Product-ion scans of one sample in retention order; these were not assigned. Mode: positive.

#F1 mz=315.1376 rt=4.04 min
105.038;34,149.066;100,150.070;9,227.128;10,255.125;8

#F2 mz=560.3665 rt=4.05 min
89.064;9,116.076;10,116.113;20,123.085;10,133.092;10,158.125;100,
159.130;9,233.163;6,249.158;7,337.120;28

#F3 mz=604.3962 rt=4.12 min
126.060;24,133.092;43,138.061;100,144.072;22,168.074;43,177.124;20,
186.084;41,204.096;88,285.271;34,337.124;16

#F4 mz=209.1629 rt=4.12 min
77.043;8,95.053;12,105.039;100,106.043;7,149.067;43,149.105;9,
150.066;3

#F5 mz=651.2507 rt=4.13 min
337.121;100,338.124;22,339.126;3,648.394;24,648.894;17,649.391;5

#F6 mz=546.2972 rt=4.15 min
158.089;6,209.143;4,233.088;15,319.258;7,337.120;100,337.269;14,
338.124;16,338.271;4,412.305;16,413.307;6

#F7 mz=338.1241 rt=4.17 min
93.075;26,95.091;28,114.042;28,137.101;33,149.101;26,160.047;33,
336.203;34,338.121;100

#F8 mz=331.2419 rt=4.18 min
105.038;32,109.071;3,149.066;100,150.070;11

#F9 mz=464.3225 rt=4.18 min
107.053;15,110.076;47,156.085;55,199.158;18,319.255;15,337.267;19,
353.266;16,412.303;30,420.306;100,421.308;27

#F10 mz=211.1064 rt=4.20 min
77.042;6,95.054;12,105.039;100,106.042;6,149.067;49,150.065;4

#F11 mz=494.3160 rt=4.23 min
396.344;48,397.346;13,414.356;100,415.361;30,416.364;4,494.316;18

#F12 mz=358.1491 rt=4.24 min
85.035;8,95.053;7,105.038;84,106.069;10,114.040;8,160.050;15,
163.083;100,164.089;6,189.075;9,247.093;11

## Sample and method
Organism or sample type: Homo sapiens
MS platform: maXis
Preparation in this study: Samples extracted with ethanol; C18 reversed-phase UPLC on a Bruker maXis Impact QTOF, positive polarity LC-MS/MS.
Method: C18 RP-UPLC maXis Impact positive mode
Material: feces
Clinical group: healthy late preterm infant
MassIVE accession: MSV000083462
